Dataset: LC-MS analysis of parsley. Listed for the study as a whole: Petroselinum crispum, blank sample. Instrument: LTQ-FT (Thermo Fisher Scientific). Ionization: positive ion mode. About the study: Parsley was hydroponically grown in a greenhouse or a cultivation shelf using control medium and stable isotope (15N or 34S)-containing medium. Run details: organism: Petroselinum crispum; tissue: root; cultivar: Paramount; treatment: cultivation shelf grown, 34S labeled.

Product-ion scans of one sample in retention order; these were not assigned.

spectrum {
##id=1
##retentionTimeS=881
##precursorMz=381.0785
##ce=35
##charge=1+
363.0452;999
201.0262;537
219.0582;456
345.0006;182
275.1147;131
319.0555;123
335.9684;109
337.0771;99
251.1181;81
}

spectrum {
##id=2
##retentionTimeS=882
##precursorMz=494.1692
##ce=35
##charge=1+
151.9735;999
}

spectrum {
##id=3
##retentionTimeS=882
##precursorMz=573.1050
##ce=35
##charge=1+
555.2859;999
381.0358;208
537.1849;108
350.9961;100
439.1514;73
261.0026;69
321.0275;67
411.1910;65
393.1431;58
365.0760;47
}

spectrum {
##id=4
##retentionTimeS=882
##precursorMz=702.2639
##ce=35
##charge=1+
579.9987;999
411.4060;815
337.1836;756
651.7473;742
587.0544;694
656.2504;682
491.4769;551
493.9511;460
449.9048;455
525.1317;364
575.5176;306
}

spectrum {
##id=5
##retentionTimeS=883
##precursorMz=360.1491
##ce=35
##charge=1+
324.8299;999
342.8394;641
288.8411;193
306.7726;134
323.9155;86
180.0087;70
198.1298;60
342.1065;58
276.7087;52
126.9387;50
162.8866;46
258.8797;41
}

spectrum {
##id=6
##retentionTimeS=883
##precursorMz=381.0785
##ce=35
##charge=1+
362.9231;999
201.0690;571
218.9297;528
251.1185;125
336.0884;87
274.9371;60
344.0553;45
}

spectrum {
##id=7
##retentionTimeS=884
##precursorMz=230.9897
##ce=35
143.1908;999
213.0789;632
141.9706;515
171.0661;319
215.1486;273
70.0333;233
203.2027;217
156.1222;192
185.1407;157
214.0058;141
125.1199;125
212.2298;116
173.0553;107
170.1071;101
111.0936;99
158.1459;95
186.1330;93
140.9699;74
201.0478;66
144.1884;59
195.0177;58
198.9186;55
150.1227;42
}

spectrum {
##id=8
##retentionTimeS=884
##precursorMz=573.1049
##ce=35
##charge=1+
555.1896;999
537.1600;280
381.1917;199
469.1501;116
439.3211;92
393.1103;76
320.9672;74
411.1550;69
350.9232;67
262.9215;48
493.0654;44
}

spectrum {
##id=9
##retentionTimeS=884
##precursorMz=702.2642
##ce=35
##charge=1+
684.0785;999
413.2040;479
593.6172;439
535.2108;433
579.8415;420
536.2836;396
648.4745;247
510.5023;240
401.3853;195
265.2003;186
511.4841;184
411.3623;141
509.7667;109
378.1686;86
328.0516;63
}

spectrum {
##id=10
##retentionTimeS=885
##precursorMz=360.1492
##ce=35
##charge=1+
324.9066;999
342.8379;769
324.2351;249
288.9411;163
306.8210;140
341.9773;85
198.1500;71
162.9318;56
276.7014;54
180.0808;53
}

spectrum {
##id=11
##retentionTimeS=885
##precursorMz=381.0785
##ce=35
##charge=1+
362.9918;999
201.0557;787
219.0793;644
345.0603;197
362.1827;151
251.1828;105
319.1276;83
336.9461;70
275.0189;53
304.2224;52
}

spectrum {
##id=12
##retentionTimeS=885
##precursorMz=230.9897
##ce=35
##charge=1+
143.0357;999
142.1118;532
213.1861;481
186.9266;212
171.1370;192
70.9475;191
123.9864;97
158.9276;92
115.1152;91
202.8976;72
184.7876;60
167.1333;60
143.9330;57
139.0206;48
110.8824;45
195.0827;40
}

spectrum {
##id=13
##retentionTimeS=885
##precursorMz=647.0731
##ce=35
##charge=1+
439.0872;999
455.1234;540
454.4591;153
421.0003;107
}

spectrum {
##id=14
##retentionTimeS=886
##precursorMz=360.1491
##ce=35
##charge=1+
324.8292;999
342.9241;547
288.9040;184
342.1617;148
306.9949;134
179.9882;49
162.8931;47
198.1416;47
258.9548;45
}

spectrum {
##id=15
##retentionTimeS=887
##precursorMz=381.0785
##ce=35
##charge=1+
363.0138;999
219.0822;862
201.0833;697
251.1030;101
345.1043;100
318.9442;80
336.0806;53
}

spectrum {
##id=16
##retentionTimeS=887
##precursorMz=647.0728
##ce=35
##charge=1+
438.9820;999
455.1565;547
421.0616;104
454.4348;70
}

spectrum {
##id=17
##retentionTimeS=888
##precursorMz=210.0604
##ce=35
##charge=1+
192.8642;999
174.9009;65
}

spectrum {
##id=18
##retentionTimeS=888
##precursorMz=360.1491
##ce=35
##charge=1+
324.8751;999
342.9241;682
324.1334;167
288.9416;160
306.9985;120
198.1013;73
342.0793;69
276.8605;62
179.9827;60
162.9233;50
144.9415;47
127.0241;43
258.9161;41
}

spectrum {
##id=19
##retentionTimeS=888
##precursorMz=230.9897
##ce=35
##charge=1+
143.1388;999
212.8506;319
203.0020;239
171.2068;236
184.9690;218
175.0130;116
154.9031;96
142.1153;84
161.1806;56
111.0710;53
211.9220;49
102.0836;44
202.0399;40
}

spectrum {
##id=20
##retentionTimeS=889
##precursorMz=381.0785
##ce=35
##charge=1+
200.9437;999
363.0979;931
219.0176;831
275.0942;243
250.9601;175
336.3736;122
372.1290;95
362.0918;90
233.1187;63
252.0128;60
333.0095;43
}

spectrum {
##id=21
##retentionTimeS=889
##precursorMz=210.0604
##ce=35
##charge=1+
192.8804;999
174.9817;61
}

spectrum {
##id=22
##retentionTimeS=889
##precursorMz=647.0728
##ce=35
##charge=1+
439.1166;999
455.1072;314
420.9750;77
454.2642;59
437.0673;43
}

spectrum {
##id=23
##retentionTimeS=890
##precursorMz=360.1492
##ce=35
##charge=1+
324.7504;999
342.8413;767
289.0926;135
306.8972;103
180.0436;64
198.0753;44
276.9546;42
258.8157;41
144.8563;41
}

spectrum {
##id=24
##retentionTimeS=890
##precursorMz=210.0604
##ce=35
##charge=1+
192.9070;999
174.8933;61
}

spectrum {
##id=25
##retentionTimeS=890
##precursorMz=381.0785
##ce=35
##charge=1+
219.0878;999
200.9967;808
362.9243;743
251.0457;322
345.1700;269
318.9628;197
306.3576;124
252.0384;104
179.0786;85
275.1031;84
301.1880;47
}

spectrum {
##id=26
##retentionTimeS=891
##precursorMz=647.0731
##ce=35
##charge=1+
439.0983;999
455.1832;590
420.9531;108
454.4918;100
438.0103;48
}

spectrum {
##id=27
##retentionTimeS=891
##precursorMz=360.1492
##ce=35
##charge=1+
324.9415;999
343.0725;522
342.3476;222
288.8941;209
324.0643;142
306.9236;99
180.1125;73
163.0204;49
276.8086;47
198.0490;42
127.0117;41
}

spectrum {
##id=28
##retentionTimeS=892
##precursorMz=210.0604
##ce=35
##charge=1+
192.8749;999
174.9045;66
}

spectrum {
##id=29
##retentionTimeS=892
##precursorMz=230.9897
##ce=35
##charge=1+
213.1497;999
143.1523;760
141.9120;654
101.9955;638
202.9501;512
74.0571;317
167.7927;286
188.1736;237
158.9964;235
157.1429;211
201.0447;195
214.1676;184
135.9942;134
174.1871;133
190.1145;123
171.8753;103
126.0413;93
}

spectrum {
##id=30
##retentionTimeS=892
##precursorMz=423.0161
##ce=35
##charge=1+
405.0695;999
231.0059;154
317.1365;146
387.1923;116
361.0154;86
}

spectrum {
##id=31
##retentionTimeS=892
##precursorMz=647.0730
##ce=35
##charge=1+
439.0590;999
454.9943;596
420.9010;89
}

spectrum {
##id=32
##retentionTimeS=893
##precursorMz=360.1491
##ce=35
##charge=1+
324.8853;999
343.0038;545
342.2815;221
289.1008;158
324.0342;133
306.9192;125
276.6968;81
180.0139;67
162.9492;58
259.0749;49
198.1034;47
127.0002;43
}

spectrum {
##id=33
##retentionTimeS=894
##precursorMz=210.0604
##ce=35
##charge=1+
192.8709;999
174.9056;61
}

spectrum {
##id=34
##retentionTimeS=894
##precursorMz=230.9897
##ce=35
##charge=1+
142.0271;999
203.1925;966
120.0529;405
201.1044;371
190.1031;288
149.0805;258
202.0774;205
102.0720;186
}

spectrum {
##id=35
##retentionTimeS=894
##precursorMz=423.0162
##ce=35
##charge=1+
405.1344;999
387.1690;166
317.0649;150
230.9816;137
361.1317;87
}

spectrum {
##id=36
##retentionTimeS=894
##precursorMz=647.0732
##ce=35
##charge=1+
439.1307;999
455.1908;446
421.0977;87
454.4017;83
437.2200;52
}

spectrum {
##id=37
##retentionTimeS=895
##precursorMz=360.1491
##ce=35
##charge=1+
324.9731;999
343.0219;657
324.3200;308
289.0692;196
306.8978;144
342.3257;126
198.1141;83
162.9788;65
179.9536;63
258.9232;59
276.9413;52
288.2268;43
}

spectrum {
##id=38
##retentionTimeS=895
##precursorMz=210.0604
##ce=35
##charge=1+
192.8758;999
174.9497;69
}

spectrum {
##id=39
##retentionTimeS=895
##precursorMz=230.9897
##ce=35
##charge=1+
143.1568;999
186.8305;804
184.1149;724
213.1203;664
142.0932;657
212.1098;338
196.1037;312
82.9515;249
92.9599;226
214.0583;192
153.0833;182
216.1100;181
108.8579;158
144.9799;158
175.0008;116
137.1710;102
203.1841;80
}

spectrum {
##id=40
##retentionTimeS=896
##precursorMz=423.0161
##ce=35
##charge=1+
405.0840;999
387.2199;172
231.0610;142
317.1697;115
361.0348;92
}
